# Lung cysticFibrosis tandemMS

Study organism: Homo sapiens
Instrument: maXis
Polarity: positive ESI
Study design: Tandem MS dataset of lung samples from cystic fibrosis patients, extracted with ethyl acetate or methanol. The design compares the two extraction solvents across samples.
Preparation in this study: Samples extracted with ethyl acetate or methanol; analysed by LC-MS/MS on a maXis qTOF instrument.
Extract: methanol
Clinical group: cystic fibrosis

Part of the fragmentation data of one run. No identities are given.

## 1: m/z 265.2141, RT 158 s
Major, > 15 %	235.1742, 244.1788, 198.1609, 165.1902, 114.0181, 132.0324, 207.1611, 206.1687, 120.9874, 215.1812, 248.9067, 135.1111, 133.1021, 109.1013, 225.1010, 145.0989, 155.0833, 253.0988

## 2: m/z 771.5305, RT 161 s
Major, > 15 %	596.3938, 595.3975, 613.4099, 551.4017, 378.2583, 441.2436, 573.4030, 456.2862, 116.0688, 234.1844, 375.0112, 589.7563, 599.3662, 440.2609, 497.3189, 564.5316, 713.4517, 472.1023

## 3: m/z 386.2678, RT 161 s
Major, > 15 %	158.1178, 116.1074, 187.0951, 313.3080, 273.0041, 130.1169, 159.1230, 195.1425, 272.0877, 384.7048, 127.0735, 384.1861, 117.0719, 100.0798, 215.0755, 290.1616, 157.0269, 160.9906

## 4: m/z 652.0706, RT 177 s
Major, > 15 %	357.9801, 355.9837, 356.9851, 353.9873, 358.9896, 275.0416, 354.9898, 359.9771
Minor, ≤ 15 %	277.0321, 649.0266, 360.9858, 464.7988, 354.9391, 265.7484, 277.0685, 276.0566, 549.6970, 339.2118

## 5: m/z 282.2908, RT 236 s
Major, > 15 %	264.2665, 252.2680, 266.2825, 121.0007, 217.9944, 163.1613, 189.2293, 278.7805, 249.8620, 170.1856, 165.1622, 221.9513, 221.1547, 135.1119, 247.2430, 107.0847, 267.1974, 150.9906

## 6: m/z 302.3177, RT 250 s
Major, > 15 %	284.2969, 285.3008, 266.2800
Minor, ≤ 15 %	282.2751, 254.2779, 267.2787, 264.8418, 240.2701, 98.0936, 148.9515, 240.8872, 208.9664, 109.1056, 300.2832, 238.9520, 211.2157, 286.3058, 113.0601

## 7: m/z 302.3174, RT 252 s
Major, > 15 %	284.2937, 282.2798, 285.2930, 300.2910, 266.2821
Minor, ≤ 15 %	240.2656, 254.2818, 213.2240, 250.8977, 258.2491, 183.9141, 197.0424, 255.2930, 239.7521, 134.0887, 239.0564, 258.9274, 267.2819

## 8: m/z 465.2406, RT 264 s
Major, > 15 %	407.2183, 408.2188, 390.0338
Minor, ≤ 15 %	350.3793, 359.9814, 213.8925, 404.8229, 187.0379, 294.3482, 383.0558, 285.7995, 177.1247, 199.8813, 402.2252, 409.2284, 135.1157, 288.0203, 405.8924

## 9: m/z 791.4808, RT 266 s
Major, > 15 %	407.2181, 408.2224
Minor, ≤ 15 %	788.6432, 328.8535, 184.0760, 717.7446, 222.9125, 310.8303, 709.6341, 226.9585, 232.0399, 425.2324, 664.8032, 552.8369, 298.3624, 757.4107, 426.2289, 652.7880

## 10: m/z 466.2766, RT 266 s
Major, > 15 %	407.2187, 408.2196, 425.2274
Minor, ≤ 15 %	404.4830, 344.1364, 409.2343, 112.1143, 313.8295, 434.9117, 384.0730, 409.1779, 347.1954, 379.1218, 403.9110, 463.2225, 270.0112, 425.2901, 426.2466

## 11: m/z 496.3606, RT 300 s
Major, > 15 %	184.0727, 104.1058, 479.3299, 166.0621
Minor, ≤ 15 %	313.2661, 452.1054, 439.2996, 422.7621, 166.0889, 225.1308, 379.3036, 450.3263, 124.9981, 303.1130, 358.8914, 314.2770, 393.7753, 289.8735

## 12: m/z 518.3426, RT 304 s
Major, > 15 %	459.2459, 104.1051, 460.2557, 510.0092, 516.8206, 451.4882, 422.5002, 436.0166, 498.5766, 221.1248, 383.7646, 458.0171, 313.2690, 351.2250, 414.8472, 437.9910, 475.8094, 371.8699

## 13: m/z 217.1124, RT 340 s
Major, > 15 %	118.9934, 154.0963, 210.9234, 187.1141, 112.0173, 213.0786, 194.9453, 215.1221, 196.9082

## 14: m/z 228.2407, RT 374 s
Major, > 15 %	186.9562, 163.9390, 128.9500, 145.9304, 141.9570, 226.2217, 164.9857, 147.9841, 187.9178, 175.0076, 147.9502, 218.0941, 158.9599, 101.9373, 135.9499, 142.9644, 184.9812, 166.9619

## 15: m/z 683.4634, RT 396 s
Major, > 15 %	133.0631, 533.3556, 557.8816, 574.6736, 562.8123, 654.8125, 659.0193, 507.7971, 292.8961, 477.7952, 604.2468, 646.7733, 605.7295, 656.7383, 612.7615, 520.8224, 373.2873, 452.3637

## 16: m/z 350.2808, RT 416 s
Major, > 15 %	304.2589, 305.2639, 266.2905, 242.8980, 293.2058, 265.1587, 307.2557, 309.2082, 333.8507, 310.1465, 313.3465, 291.9263, 116.8696, 305.9389

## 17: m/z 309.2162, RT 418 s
Major, > 15 %	143.0452, 158.9799, 216.0072, 121.0158, 183.0697, 201.0785, 246.1678, 247.0795, 250.2141, 178.0288, 111.0424, 283.8942, 289.1964, 291.2062, 229.0733, 222.8975, 266.0504, 265.0875

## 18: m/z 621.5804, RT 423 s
Major, > 15 %	322.2694
Minor, ≤ 15 %	323.2738, 619.4316, 324.2787, 321.7020, 140.1192, 322.6912, 389.1617, 577.6290, 545.2795, 367.9096, 208.9228, 618.3483, 361.7991, 441.7587, 605.8170, 455.8438, 592.6242

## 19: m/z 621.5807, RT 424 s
Major, > 15 %	322.2682, 619.4368
Minor, ≤ 15 %	323.2711, 317.8244, 338.2381, 253.2696, 322.0663, 448.8371, 540.0105, 318.0799, 614.3972, 532.7903, 134.9354, 578.9785, 353.1741, 576.7450, 619.3434, 321.2670

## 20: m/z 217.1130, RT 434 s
Major, > 15 %	135.0509, 173.9250, 99.9166, 174.9945, 202.0784, 99.0217, 153.0362, 173.0838, 200.9685, 115.9102, 156.0610, 208.9086, 168.9730, 133.9665, 215.0842, 130.0011

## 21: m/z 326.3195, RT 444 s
Major, > 15 %	265.2560, 285.2801, 123.1172, 162.0652, 175.1472, 155.8946, 253.9224, 284.3016, 252.2702, 285.0691, 304.8683, 224.1677, 255.8854, 111.0404, 324.1907, 282.2824, 137.1398, 142.9715

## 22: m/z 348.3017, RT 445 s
Major, > 15 %	304.2747, 345.1522, 257.8720, 246.0931, 323.9688, 326.1532, 327.7288, 137.0001, 307.2578, 201.0646, 322.9848, 317.1335, 181.0840, 342.1096, 174.9788, 311.1216, 288.9193, 334.8442

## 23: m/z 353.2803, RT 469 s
Major, > 15 %	338.3446, 338.0446, 266.1350, 273.8760, 313.8824, 297.2330, 302.9782, 351.0019, 234.8304, 288.9194, 337.2879, 106.8728, 313.1040, 321.3102, 204.1797, 337.1746, 351.2648, 170.1207

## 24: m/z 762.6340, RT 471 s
Major, > 15 %	184.0730, 760.5795
Minor, ≤ 15 %	185.0802, 95.9828, 424.8921, 337.2913, 403.2834, 410.2732, 209.1215, 313.2763, 474.8339, 749.5140, 760.2330, 689.2825, 719.6165, 226.9595, 409.1658, 759.4495

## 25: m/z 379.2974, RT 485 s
Major, > 15 %	293.1684, 321.8949, 305.8416, 257.2651, 377.2390, 190.0209, 377.6935, 377.1803, 325.7758, 359.8832, 246.8675, 248.9098, 311.1848, 375.9440, 266.2256, 339.9930, 312.1960, 339.2158

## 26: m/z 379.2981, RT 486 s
Major, > 15 %	377.2819, 326.2392, 366.8536, 320.2231, 149.0266, 321.2100, 329.2033, 373.3409, 250.0820, 204.0687, 376.2598, 332.2952, 376.7739, 197.9677, 337.1012, 125.1364, 131.0011, 264.0002

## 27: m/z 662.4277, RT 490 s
Major, > 15 %	358.1594, 359.1646
Minor, ≤ 15 %	384.2007, 381.2989, 360.1671, 209.0154, 261.0542, 240.0587, 256.0904, 181.9978, 210.1384, 149.0073, 103.0552, 278.8602, 146.9887, 192.0614, 226.0424, 228.8357

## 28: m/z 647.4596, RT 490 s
Major, > 15 %	343.1932, 344.1947, 361.2039
Minor, ≤ 15 %	345.2010, 361.2419, 358.1835, 362.2063, 162.9098, 364.1571, 645.5093, 159.9699, 183.0248, 187.0354, 274.8514, 271.8319, 320.1379, 364.2066, 110.1199

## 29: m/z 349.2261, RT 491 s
Major, > 15 %	231.0017, 266.1123, 210.1125, 207.1441, 254.1255, 165.1648, 339.2272, 180.7817, 347.1807, 332.2754, 242.1796, 116.8375, 234.1175, 330.1175, 336.8934, 288.2328, 161.1346, 287.2344

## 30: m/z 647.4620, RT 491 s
Major, > 15 %	343.1931, 344.1988, 361.2053
Minor, ≤ 15 %	345.1947, 362.2125, 365.1907, 269.2338, 181.0600, 317.2399, 209.0900, 305.2646, 275.1088, 239.0411, 282.2726, 360.8014, 367.2351, 384.2408, 585.0362

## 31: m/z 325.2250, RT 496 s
Major, > 15 %	264.2400, 136.1215, 129.0323, 285.2857, 311.2869, 270.1259, 287.2819, 323.1512, 323.2462, 95.0826, 239.0351, 147.1192, 198.1584, 323.1819, 141.9554, 275.1585, 307.7622, 320.9040

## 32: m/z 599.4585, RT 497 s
Major, > 15 %	337.2051, 319.1940, 320.1974, 338.2082
Minor, ≤ 15 %	339.2311, 322.8993, 371.1613, 339.1946, 529.2109, 297.2367, 246.0621, 317.3712, 337.2480, 338.7476, 351.1028, 253.0644, 597.3301, 337.1493

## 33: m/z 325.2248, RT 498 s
Major, > 15 %	245.2283, 264.2398, 250.2081, 313.2061, 263.2312, 282.2526, 297.2913, 248.9258, 207.1785, 229.8119, 148.8398, 323.0922, 155.1033, 95.0845, 281.2474, 226.1112, 216.9031, 147.1142

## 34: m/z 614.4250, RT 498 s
Major, > 15 %	334.1567, 335.1576
Minor, ≤ 15 %	257.1027, 277.0914, 333.1547, 275.0794, 326.2195, 289.6944, 220.0909, 237.0521, 146.0135, 295.1000, 337.2404, 142.0146, 149.1312, 611.3346, 192.0587, 251.0616

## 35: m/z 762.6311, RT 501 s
Major, > 15 %	184.0729, 760.5818
Minor, ≤ 15 %	115.9188, 647.1679, 708.5267, 385.1771, 349.2000, 716.3326, 153.9606, 669.2630, 614.2496, 257.0706, 703.5522, 510.1534, 758.5624, 220.9297, 753.7411, 125.0008

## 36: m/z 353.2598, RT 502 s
Major, > 15 %	351.3056, 350.3036, 166.0301, 313.3046, 238.0639, 212.0461, 293.1482, 235.0499, 140.0229, 290.7992, 332.2680, 174.8393, 239.0933, 295.8830, 221.1073, 330.9131, 262.9573

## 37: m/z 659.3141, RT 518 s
Major, > 15 %	351.2270, 339.2873, 340.2889, 352.2318
Minor, ≤ 15 %	345.2115, 613.0723, 351.1474, 146.1073, 495.2381, 139.9665, 341.9221, 559.2598, 657.3650, 638.3083, 208.0500, 346.2103, 341.1794, 336.7730

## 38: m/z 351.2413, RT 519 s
Major, > 15 %	349.1814, 98.8516, 134.9285, 229.9897, 349.2847, 254.9348, 197.0228, 200.0869, 308.2646, 319.2379, 280.9037, 293.2061, 348.2898, 149.9217, 336.0503, 234.1600, 322.2808, 299.2600

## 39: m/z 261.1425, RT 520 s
Major, > 15 %	259.0759, 114.0649, 259.1129, 242.1670, 139.0428, 185.1166, 208.2564, 131.0011, 144.9791

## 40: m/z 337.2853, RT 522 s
Major, > 15 %	335.2056, 335.2739, 189.1089, 189.0104, 235.1170, 320.2660, 208.9519, 285.9579, 290.2871, 333.7457

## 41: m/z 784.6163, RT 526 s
Major, > 15 %	184.0721, 782.5607
Minor, ≤ 15 %	599.5154, 206.0574, 308.2403, 109.1014, 179.9587, 504.3333, 226.9492, 578.6010, 483.2905, 124.9964, 441.2296, 153.1718, 158.9625, 782.0777, 125.0275, 258.1053

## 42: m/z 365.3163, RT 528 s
Major, > 15 %	208.9606, 318.8614, 158.9626, 322.2381, 162.9276, 160.9680, 264.8611, 321.1712, 221.0069, 341.2493, 292.1920, 327.1746, 344.2732, 210.1760, 326.8760, 363.2152, 363.1611

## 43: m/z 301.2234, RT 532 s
Major, > 15 %	258.2485, 257.2446, 240.2388, 276.2603, 238.0550, 162.1111, 299.1503, 108.0857, 299.2914, 275.2625, 299.1917, 253.0771, 299.2280, 239.2416, 104.0940, 184.9167, 244.2555, 126.1022

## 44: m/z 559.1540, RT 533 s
Major, > 15 %	301.2101, 373.1017, 302.2144
Minor, ≤ 15 %	371.1040, 224.0609, 283.0523, 371.0003, 310.7382, 355.0718, 372.1022, 173.0370, 484.8494, 447.1370, 304.2196, 376.1030, 368.9800, 253.0613, 207.0270

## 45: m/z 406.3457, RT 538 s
Major, > 15 %	360.3217, 386.7755, 263.1959, 340.2572, 270.7831, 396.2783, 181.1133, 361.3316, 373.8408, 263.3057, 313.2024, 355.2448, 150.0605, 184.0246, 337.1341, 176.0065, 263.2508, 179.1401

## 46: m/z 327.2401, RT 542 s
Major, > 15 %	266.2565, 259.0937, 215.8289, 248.2448, 172.1406, 168.1413, 224.2094, 101.0634, 191.1112, 181.1723, 98.9782, 100.9694, 125.1298, 132.0072, 247.2350, 199.0188, 282.2890, 325.3236

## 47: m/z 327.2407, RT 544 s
Major, > 15 %	149.1334, 266.2526, 136.1167, 284.2615, 265.2474, 164.1538, 185.1925, 311.0619, 135.1135, 126.0998, 166.1660, 199.1986, 165.1620, 191.1829, 95.0874, 284.2926, 217.9885, 138.1365

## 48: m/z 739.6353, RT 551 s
Major, > 15 %	381.2966, 382.2994
Minor, ≤ 15 %	184.0723, 735.5688, 185.0761, 383.3028, 736.5652, 382.0327, 441.2911, 214.7868, 557.9750, 489.3581, 125.0097, 166.9928, 169.1930, 263.0638, 378.3358, 416.7909

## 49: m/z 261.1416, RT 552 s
Major, > 15 %	217.1435, 208.1416, 130.9979, 259.1547, 209.1389, 211.2242, 226.1436, 199.1314, 213.0149, 210.1327, 242.7774, 177.1779, 168.2137, 166.9722, 179.8760, 200.9743, 199.2183, 172.0203

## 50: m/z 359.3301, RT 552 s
Major, > 15 %	267.2671, 341.3032, 342.3078, 249.2554, 268.2702, 95.0825
Minor, ≤ 15 %	111.1138, 336.2509, 214.1430, 222.1528, 120.9853, 158.9625, 139.1438, 271.2025, 249.1517, 265.0942, 286.2833, 226.9496

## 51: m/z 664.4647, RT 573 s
Major, > 15 %	661.9625, 662.4555, 661.4393, 211.1346, 402.7645, 306.1447, 513.7550, 464.0795, 653.9681, 495.1494, 495.2468, 620.5529, 309.1981, 386.3613, 392.9432, 653.4238, 467.1962, 576.1964

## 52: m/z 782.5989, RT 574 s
Major, > 15 %	184.0721, 146.9818, 599.4931, 577.5126
Minor, ≤ 15 %	467.2532, 578.5221, 98.9842, 148.0060, 164.9910, 259.9496, 137.1306, 424.9005, 579.5338, 757.5715, 226.9558, 566.9168, 780.9764, 579.5186

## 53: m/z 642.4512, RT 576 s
Major, > 15 %	639.4059, 640.4138, 628.6002, 262.2521, 639.9462, 640.9409, 282.2780, 572.3401, 329.1571, 363.3009
Minor, ≤ 15 %	121.0643, 290.9422, 551.3280, 440.9534, 264.2668, 287.0427, 293.7110, 511.9445

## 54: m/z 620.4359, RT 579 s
Major, > 15 %	618.4343, 617.9317, 609.4127, 609.9114, 617.4327, 461.2664, 254.1444, 298.6753, 348.2899, 262.2578, 386.3680, 263.2608, 510.9539, 483.2905, 616.3671, 618.3543, 141.1599, 314.2456

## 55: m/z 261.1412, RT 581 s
Major, > 15 %	259.0844, 195.1311, 217.1449, 258.2776, 258.9591, 195.8682, 259.1683, 156.8523, 98.9703, 208.1415, 148.1002, 159.8565, 185.1490, 254.9568, 259.1128

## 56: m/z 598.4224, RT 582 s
Major, > 15 %	596.3877, 595.3750, 595.9203, 596.9215, 587.9070, 298.1732, 113.1276, 499.9815, 243.2144, 210.1180, 528.3909, 162.9426, 221.1544, 401.9499, 461.7674, 443.2949, 218.9175, 587.4343

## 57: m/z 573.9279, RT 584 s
Major, > 15 %	166.0890, 424.3059, 133.0930, 525.3179, 276.1490, 380.7698, 496.5135, 572.3248, 385.2005, 515.3568, 569.3207, 144.0750, 408.2086, 440.2510, 571.9250, 341.3298, 487.3224, 499.3637

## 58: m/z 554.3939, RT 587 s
Major, > 15 %	551.3546, 552.3740, 551.8890, 543.3754, 371.2284, 543.8774, 544.3734, 358.2628, 307.1413, 384.7560, 254.1415, 528.8356, 506.2254, 184.0276, 417.2403, 377.2071, 146.8803
Minor, ≤ 15 %	274.3044

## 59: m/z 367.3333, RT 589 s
Major, > 15 %	365.2992
Minor, ≤ 15 %	261.8104, 235.2454, 176.0438, 201.0423, 154.8434, 274.7594, 252.8742, 173.0710, 285.1850, 365.1490, 131.0036, 327.2252, 365.3811, 365.1552, 328.2336, 348.2309, 356.9649

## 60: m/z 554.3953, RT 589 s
Major, > 15 %	551.3538, 254.1353, 551.8918, 552.3959, 552.8845, 552.3558, 543.3722, 253.2892, 97.0129, 417.2298, 544.3822, 148.9370, 334.1969, 373.2994, 478.3440, 142.0645, 367.3261, 551.1597

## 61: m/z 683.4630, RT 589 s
Major, > 15 %	226.9498, 360.0350, 613.3271, 514.6803, 336.9631, 616.4468, 265.1010, 271.1897, 618.5479, 389.0136, 391.3598, 430.0797, 454.4020, 679.7634, 617.5142, 321.2142, 171.1032, 426.8922

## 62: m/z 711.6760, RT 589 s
Major, > 15 %	367.3176, 368.3221
Minor, ≤ 15 %	365.3096, 709.4265, 282.1960, 709.4973, 369.3194, 263.7648, 367.2584, 404.7076, 356.8522, 393.0974, 133.0886, 430.9012, 708.5861, 361.9741, 187.9373, 269.8644

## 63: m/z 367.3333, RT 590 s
Major, > 15 %	365.1367, 365.1064, 153.9066, 106.1276, 185.9922, 365.3073, 219.7784, 280.8707, 203.0302, 277.2581, 287.2718, 301.1563, 349.3009, 297.1475, 300.0594, 300.1766, 264.2691

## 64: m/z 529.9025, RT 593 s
Major, > 15 %	527.3905, 395.2303, 527.2922, 528.3907, 276.1588, 375.2277, 314.2424, 184.8896, 249.1489, 505.2591, 521.3807, 333.1975, 254.1353, 421.2386, 305.1506, 465.2679, 292.2296, 397.2262

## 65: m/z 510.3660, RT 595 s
Major, > 15 %	507.3278, 507.2991, 508.3316, 499.3562, 481.2621, 508.8617, 144.0753, 232.1367, 438.2296, 209.0471, 373.2202, 489.4601, 500.3467, 443.1494, 490.3408, 499.8608, 166.0919, 301.0977

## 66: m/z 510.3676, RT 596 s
Major, > 15 %	507.3154, 499.3471, 508.3336, 276.1593, 485.3399, 441.7640, 383.1772, 507.8061, 500.3429, 188.1036, 177.1108, 251.1217, 373.2128, 184.0222, 210.1271, 499.8757, 374.2147, 217.1025

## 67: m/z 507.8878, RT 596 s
Major, > 15 %	373.2118, 133.0862, 254.1415, 499.3453, 232.1341, 460.3372, 499.8574, 255.9430, 487.2132, 449.2806, 419.1458, 481.2549, 499.4177, 393.3379, 459.3006, 506.2852, 336.2622, 451.1338

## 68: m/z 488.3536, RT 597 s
Major, > 15 %	485.2898, 477.3370, 455.2584, 351.2025, 311.2899, 289.0918, 353.2753, 133.0838, 358.7634, 127.1542, 423.8757, 144.0703, 242.8455, 441.3329, 178.1138, 357.1787, 216.9176, 443.2659

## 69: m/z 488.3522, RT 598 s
Major, > 15 %	351.2028, 133.0871, 232.1279, 485.2912, 485.7893, 188.1073, 380.2988, 481.2560, 486.1026, 422.2310, 450.3944, 276.1609, 298.1667, 351.6997, 477.8564, 166.0844, 254.1573, 210.1183

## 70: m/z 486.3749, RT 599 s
Major, > 15 %	477.3368, 486.3726, 133.0862, 483.3654, 474.7996, 351.7020, 319.1370, 256.1403, 232.1310, 215.0553, 463.2442, 188.1035, 323.2317, 351.2033, 445.2790, 207.0525, 317.0840, 413.2893

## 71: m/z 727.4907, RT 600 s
Major, > 15 %	184.0732, 150.0729, 723.4611, 479.2448, 434.4059, 723.6147, 385.7672, 458.8400, 109.1014, 257.1155, 318.2081, 420.9035, 129.9876, 156.9846, 395.3289, 456.3121, 313.2766, 701.3752

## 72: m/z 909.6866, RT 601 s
Major, > 15 %	905.5775, 226.9570, 493.2521, 184.0707, 228.2012, 362.9662, 624.4942, 707.8655, 709.5444, 634.8831, 265.9663, 839.6959, 197.9763, 631.3589, 723.4969, 837.6160, 494.0080, 907.6624

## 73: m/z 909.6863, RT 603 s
Major, > 15 %	906.7203, 226.9522, 439.2041, 498.8973, 573.5035, 366.9721, 265.9598, 781.5604, 463.0471, 227.9518, 414.8762, 757.5393, 162.0121, 355.2527, 549.3942, 311.2305, 430.9002, 552.5051

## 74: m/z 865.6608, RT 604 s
Major, > 15 %	863.5473, 595.8548, 226.9507, 384.1782, 861.6946, 387.2375, 677.2800, 559.0522, 517.3413, 504.3509, 608.8820, 308.9985, 861.5327, 462.1440, 800.3483, 627.2262, 845.6496, 284.9091
